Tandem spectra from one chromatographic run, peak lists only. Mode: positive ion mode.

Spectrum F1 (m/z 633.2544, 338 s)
'205.0967': 8
'255.1135': 10
'285.1272': 8
'286.1275': 5
'299.1392': 100
'300.1388': 18
'301.1300': 7
'317.1144': 8
'327.1329': 13
'427.1492': 18
'428.1508': 6
'429.1630': 14
'454.2630': 9
'455.2671': 7
'472.2731': 20
'473.2751': 7
'552.2316': 26
'553.2335': 7
'570.2399': 13
'571.2433': 8
'596.1964': 8
'633.2563': 57

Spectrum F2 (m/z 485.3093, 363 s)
'248.0509': 4
'482.2728': 4
'483.2874': 29
'485.3079': 100

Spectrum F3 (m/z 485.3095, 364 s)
'483.2626': 5
'483.3034': 8
'485.3103': 100

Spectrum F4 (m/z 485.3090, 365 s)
'483.2894': 14
'485.3077': 100

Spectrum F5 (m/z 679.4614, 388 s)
'677.4161': 4
'679.4610': 100

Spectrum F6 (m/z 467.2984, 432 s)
'429.3379': 5
'465.2839': 7
'467.2958': 100

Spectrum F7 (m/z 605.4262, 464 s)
'602.3960': 3
'605.4216': 100

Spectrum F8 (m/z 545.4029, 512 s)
'371.2555': 5
'507.3043': 6
'543.3557': 5
'545.4033': 100

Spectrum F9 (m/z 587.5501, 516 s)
'325.2098': 8
'584.3934': 6
'587.5511': 100

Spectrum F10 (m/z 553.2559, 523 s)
'128.9540': 2
'158.9636': 1
'255.1204': 2
'298.3497': 2
'419.1870': 6
'420.1840': 2
'550.6270': 96
'551.6329': 42
'553.2563': 100

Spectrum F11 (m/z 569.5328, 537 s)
'99.0607': 8
'109.1023': 5
'117.0342': 6
'131.0870': 9
'135.0827': 4
'140.0649': 4
'147.0828': 3
'209.0766': 4
'282.2775': 12
'295.2822': 5
'310.3133': 8
'311.3154': 8
'312.3159': 4
'317.2497': 14
'535.3352': 6
'551.5196': 12
'552.5276': 7
'566.3740': 5
'566.6282': 6
'567.3661': 9
'567.6221': 7
'569.5318': 100

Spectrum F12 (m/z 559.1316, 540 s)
'223.0666': 4
'357.0626': 6
'358.0702': 3
'559.1310': 100

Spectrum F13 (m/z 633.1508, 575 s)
'184.8918': 1
'193.0813': 1
'223.0628': 3
'224.0592': 1
'225.0616': 4
'227.0383': 2
'266.9980': 2
'281.0524': 2
'283.0493': 2
'285.0085': 2
'286.0080': 2
'287.0070': 2
'301.0654': 2
'355.0699': 4
'355.1765': 1
'356.0717': 1
'357.0649': 9
'361.0233': 2
'372.0988': 1
'631.4778': 2
'633.1507': 100

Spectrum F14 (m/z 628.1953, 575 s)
'73.0470': 11
'137.0070': 9
'149.0429': 10
'184.8875': 14
'223.0630': 47
'224.0647': 12
'225.0413': 20
'266.9992': 10
'281.0515': 26
'285.0085': 39
'286.0086': 8
'299.0622': 34
'300.0616': 12
'303.0235': 9
'355.0684': 100
'356.0698': 44
'357.0658': 22
'359.0219': 13
'360.0272': 10
'371.1045': 24
'372.0979': 7
'373.0997': 10

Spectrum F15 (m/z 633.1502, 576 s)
'80.9491': 4
'223.0670': 6
'287.0072': 5
'342.7775': 4
'355.0753': 5
'357.0669': 10
'373.1031': 4
'633.1517': 100

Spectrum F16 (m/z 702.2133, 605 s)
'149.0429': 11
'223.0622': 33
'225.0420': 13
'266.9993': 13
'281.0496': 17
'284.8163': 9
'285.0083': 24
'286.0079': 9
'297.0830': 9
'299.0604': 36
'300.0613': 15
'341.0167': 18
'355.0697': 100
'356.0704': 31
'357.0657': 22
'359.0277': 32
'360.0307': 15
'361.0281': 14
'371.1011': 34
'373.0933': 14
'429.0872': 23
'430.0889': 14

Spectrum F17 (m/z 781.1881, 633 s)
'80.9488': 1
'223.0602': 2
'225.0525': 2
'281.0512': 2
'283.0522': 1
'285.0084': 4
'287.0064': 2
'299.0602': 2
'300.0635': 3
'301.0574': 2
'343.0112': 1
'355.0707': 6
'356.0711': 8
'357.0672': 7
'359.0283': 2
'360.0331': 2
'361.0279': 2
'372.1032': 3
'373.0999': 3
'429.0935': 2
'430.0895': 2
'781.1879': 100

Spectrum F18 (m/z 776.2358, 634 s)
'149.0446': 6
'223.0638': 28
'225.0409': 9
'281.0493': 17
'285.0110': 11
'297.0803': 11
'299.0615': 25
'300.0624': 11
'301.0607': 7
'341.0170': 19
'342.0214': 13
'355.0687': 100
'356.0694': 21
'357.0654': 18
'359.0283': 26
'360.0275': 6
'361.0262': 6
'371.1016': 21
'372.0979': 8
'373.0966': 10
'429.0847': 19
'431.0852': 7

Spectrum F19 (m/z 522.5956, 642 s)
'123.0421': 5
'137.0586': 7
'138.0653': 4
'190.9003': 11
'251.1247': 5
'298.3522': 6
'357.1452': 6
'519.3476': 4
'522.5985': 100

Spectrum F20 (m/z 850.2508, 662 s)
'149.0424': 8
'190.8990': 7
'223.0626': 26
'225.0422': 10
'281.0498': 16
'282.0563': 7
'285.0100': 23
'297.0799': 10
'299.0599': 35
'341.0143': 17
'355.0687': 100
'356.0685': 38
'357.0667': 19
'359.0271': 25
'371.1017': 44
'372.1014': 16
'373.0913': 7
'374.0983': 7
'429.0885': 29
'430.0863': 11
'445.1184': 14
'446.1212': 10

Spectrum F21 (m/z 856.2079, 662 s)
'149.0432': 6
'167.0547': 6
'190.9002': 10
'224.0619': 5
'299.0611': 9
'301.0523': 6
'351.1670': 8
'355.0661': 13
'356.0653': 19
'357.0654': 22
'358.0675': 13
'360.0282': 5
'361.0304': 9
'371.1087': 7
'372.0994': 5
'373.0969': 8
'856.2047': 100

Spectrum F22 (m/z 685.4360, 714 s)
'685.4357': 100

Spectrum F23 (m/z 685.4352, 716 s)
'685.4352': 100

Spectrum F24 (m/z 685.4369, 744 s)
'80.9469': 4
'158.9628': 7
'184.9775': 4
'209.0786': 5
'216.9202': 6
'221.1162': 5
'226.9510': 7
'265.1087': 4
'394.1899': 5
'461.0068': 4
'683.4402': 8
'685.4371': 100

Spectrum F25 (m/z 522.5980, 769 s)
'90.9761': 5
'123.0424': 4
'158.9611': 5
'183.0589': 3
'191.0283': 3
'193.0803': 4
'205.0454': 3
'211.0937': 3
'225.0758': 3
'235.1312': 4
'249.1116': 3
'253.1014': 3
'255.1199': 4
'270.3184': 3
'295.1526': 3
'298.3477': 3
'463.2673': 3
'519.3015': 4
'519.3690': 5
'520.2933': 4
'522.5984': 100

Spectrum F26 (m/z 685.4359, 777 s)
'147.0008': 7
'158.9460': 6
'175.0326': 11
'179.0687': 6
'226.9520': 9
'237.1130': 10
'243.9427': 5
'323.1480': 6
'683.4364': 7
'683.6213': 6
'685.4349': 100

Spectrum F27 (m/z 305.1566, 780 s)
'167.9921': 5
'212.2392': 7
'303.1407': 26
'303.1758': 5
'305.1557': 100

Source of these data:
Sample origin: Homo sapiens
Instrument: maXis
Preparation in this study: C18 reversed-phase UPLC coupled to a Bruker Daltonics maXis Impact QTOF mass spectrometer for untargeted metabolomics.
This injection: method: C18 RP-UPLC, Bruker maXis Impact
Dataset: ONR Fecal match - ONR Plasma match
Tags: human feces, human plasma
Accession: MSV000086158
